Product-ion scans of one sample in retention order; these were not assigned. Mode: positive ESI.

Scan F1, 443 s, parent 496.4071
89.060 7
133.085 14
177.108 4
283.176 18
284.177 3
285.280 7
435.366 3
479.394 100
480.397 33
481.406 5
494.565 24

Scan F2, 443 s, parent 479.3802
89.058 40
107.076 6
133.086 43
134.087 6
140.145 5
162.130 5
177.111 39
178.110 8
221.133 6
239.146 6
241.244 6
283.175 100
284.175 19
285.281 18
286.283 13
329.300 10
329.335 5
391.349 5
435.365 39
436.369 10
440.357 7
443.221 6

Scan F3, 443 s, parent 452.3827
133.087 7
177.110 3
195.123 3
197.225 3
239.150 12
285.281 4
435.369 100
436.372 29
437.379 5

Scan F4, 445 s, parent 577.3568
85.100 39
111.114 44
125.135 73
127.144 39
133.091 40
161.115 50
180.101 50
195.126 37
219.163 44
221.136 44
221.228 45
237.073 52
243.115 39
275.137 44
291.216 46
296.154 38
370.296 68
407.273 37
474.278 40
574.396 77
575.276 37
575.390 100

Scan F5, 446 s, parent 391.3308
85.104 10
89.061 17
112.052 10
129.091 6
133.087 11
147.108 10
177.117 19
195.090 7
195.121 100
243.162 8
284.090 6
285.281 9
292.238 5
373.331 7
389.355 6

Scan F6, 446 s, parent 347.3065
89.059 5
95.084 5
101.102 5
109.099 4
111.118 5
113.130 4
121.102 4
127.147 4
133.087 8
135.112 6
151.096 34
151.147 3
152.098 7
177.164 11
181.118 3
197.221 4
203.172 7
259.243 31
269.150 5
305.248 100
306.252 16
345.200 5

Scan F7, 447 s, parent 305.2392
89.059 5
107.069 14
110.102 5
124.122 5
135.120 21
136.121 5
149.131 8
151.153 7
163.146 13
177.128 5
177.163 19
181.119 7
196.136 6
199.158 5
203.182 9
204.192 5
205.119 5
209.147 5
235.172 7
259.243 100
260.248 16
287.233 7

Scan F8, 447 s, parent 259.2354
121.101 5
124.122 5
133.103 8
135.119 5
149.127 4
176.096 6
177.163 100
178.165 5
187.132 4
188.049 4
189.164 66
190.156 7
193.873 6

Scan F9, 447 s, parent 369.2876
105.074 58
125.151 40
265.159 55
268.018 52
269.092 35
286.775 33
324.159 59
327.232 100
328.224 34
328.252 60
367.184 20
367.716 16

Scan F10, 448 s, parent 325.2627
107.965 98
169.005 43
193.188 100
217.195 71
241.905 85
272.783 90
303.263 32
303.903 77

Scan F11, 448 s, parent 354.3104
97.048 16
101.042 10
102.050 12
113.075 12
137.129 14
139.150 9
145.101 17
147.081 30
149.096 10
228.194 14
268.263 21
290.098 15
294.249 11
311.178 14
311.202 14
313.287 32
314.300 30
331.304 100
332.307 55
333.297 15
347.254 9
350.311 14

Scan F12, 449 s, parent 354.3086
95.032 6
97.100 12
99.058 9
103.055 6
113.079 18
120.049 6
129.075 12
131.091 9
143.085 5
147.087 4
153.154 5
235.206 4
255.967 7
263.256 6
295.281 14
300.033 6
313.291 30
314.306 6
330.887 4
331.298 100
332.309 39
336.305 7

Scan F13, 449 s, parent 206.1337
143.992 50
170.124 44
188.127 100
189.130 41

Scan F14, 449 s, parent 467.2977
89.059 56
97.103 49
103.071 46
103.084 44
113.132 55
115.964 48
127.144 49
133.085 100
171.175 45
191.129 90
205.144 59
208.929 47
217.136 48
232.126 52
284.124 50
316.244 55
351.202 63
351.700 54
377.223 56
384.311 47
449.303 44
456.287 69

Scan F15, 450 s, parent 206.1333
92.050 51
146.095 82
170.117 89
188.126 100

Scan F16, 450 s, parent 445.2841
127.147 83
147.099 42
147.121 52
175.134 59
177.115 36
191.128 49
191.178 38
212.244 44
235.207 73
279.055 37
307.077 44
314.160 36
340.210 42
360.786 37
383.168 46
391.186 39
408.363 60
421.245 42
425.349 64
425.377 100
427.401 43
437.248 46

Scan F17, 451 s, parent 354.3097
77.005 8
101.042 12
111.061 6
111.114 6
113.084 6
117.073 13
129.069 6
131.084 9
139.147 6
147.083 14
199.168 5
251.277 5
296.282 7
299.279 6
310.319 8
313.288 16
314.288 8
318.287 6
331.305 100
332.306 21
333.308 9
352.314 7

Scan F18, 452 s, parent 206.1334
102.051 78
110.106 77
148.088 50
170.123 100
171.007 55
187.005 43
188.128 57

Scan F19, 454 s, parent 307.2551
97.104 86
111.120 100
219.173 80
261.103 70
278.147 57
305.244 70

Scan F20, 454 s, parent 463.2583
127.147 3
173.079 3
216.193 3
223.061 3
265.176 3
357.335 3
383.313 100
384.314 23
385.315 4
425.301 3

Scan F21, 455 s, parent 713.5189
89.061 18
129.126 14
133.086 100
135.110 16
177.110 70
184.891 15
192.155 14
207.001 13
215.235 16
221.136 29
298.737 14
299.297 14
309.194 25
343.320 47
353.235 23
368.266 14
371.219 19
504.316 27
669.518 15
705.492 13
711.472 14
711.862 19

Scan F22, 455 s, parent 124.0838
98.959 8
107.060 3
124.086 100

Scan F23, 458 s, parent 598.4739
89.059 18
97.099 5
117.092 7
133.086 23
141.169 4
175.131 7
177.111 11
210.115 3
211.242 3
221.141 7
241.164 4
273.236 3
299.294 4
300.292 6
308.235 4
309.196 4
371.230 7
372.244 6
516.393 5
581.461 100
582.468 23
583.467 10

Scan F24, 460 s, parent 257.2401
82.945 55
85.103 97
89.059 63
125.091 76
133.041 81
181.153 53
215.204 100
229.107 46

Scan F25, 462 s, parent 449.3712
85.099 4
89.059 35
111.115 4
127.148 4
133.086 35
139.155 4
177.110 9
212.246 4
239.149 100
241.149 5
255.269 6
275.176 4
299.295 14
315.138 3
343.322 8
386.792 5
405.331 4
411.214 4
413.299 4
419.966 4
431.070 3
447.288 4

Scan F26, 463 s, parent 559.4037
89.059 58
101.068 77
131.108 58
172.174 61
178.124 83
203.161 55
213.013 66
227.185 58
279.172 52
285.014 51
313.302 66
361.967 51
371.107 100
373.103 56
417.243 54
439.750 61
461.933 91
497.344 51
529.873 69
557.368 88
557.406 59
557.688 67

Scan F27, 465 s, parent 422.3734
127.151 4
133.083 4
151.101 9
159.095 5
174.070 4
177.108 6
183.034 4
195.123 32
196.122 4
201.025 3
206.139 4
209.037 3
215.182 3
258.214 7
299.298 8
318.247 5
361.335 3
361.381 4
405.257 5
405.358 100
406.189 4
406.359 29

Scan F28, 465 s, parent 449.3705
133.083 26
134.093 19
151.094 27
156.179 15
178.118 24
193.012 17
239.067 14
239.149 100
239.938 13
240.152 18
255.281 21
270.325 25
328.151 27
339.282 24
383.310 23
403.350 19
405.365 37
406.367 17
419.180 20
424.213 24
447.247 22
447.300 17

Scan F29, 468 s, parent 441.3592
133.089 34
134.094 42
157.064 29
177.160 31
191.178 45
203.181 27
235.194 34
238.175 27
243.231 23
269.188 29
283.200 36
329.185 29
329.687 35
357.312 34
358.712 23
377.236 29
385.813 25
423.371 29
424.216 28
425.377 29
439.327 40
441.364 100

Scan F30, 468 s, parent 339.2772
194.829 25
228.024 54
258.950 76
260.043 62
280.037 78
337.080 55
337.240 55
337.274 100

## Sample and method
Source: Homo sapiens
Mass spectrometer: maXis
Preparation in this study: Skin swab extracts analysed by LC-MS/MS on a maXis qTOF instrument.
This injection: material: skin swab extract
Title: skin swabs
Keywords: skin swabs, lesions
MassIVE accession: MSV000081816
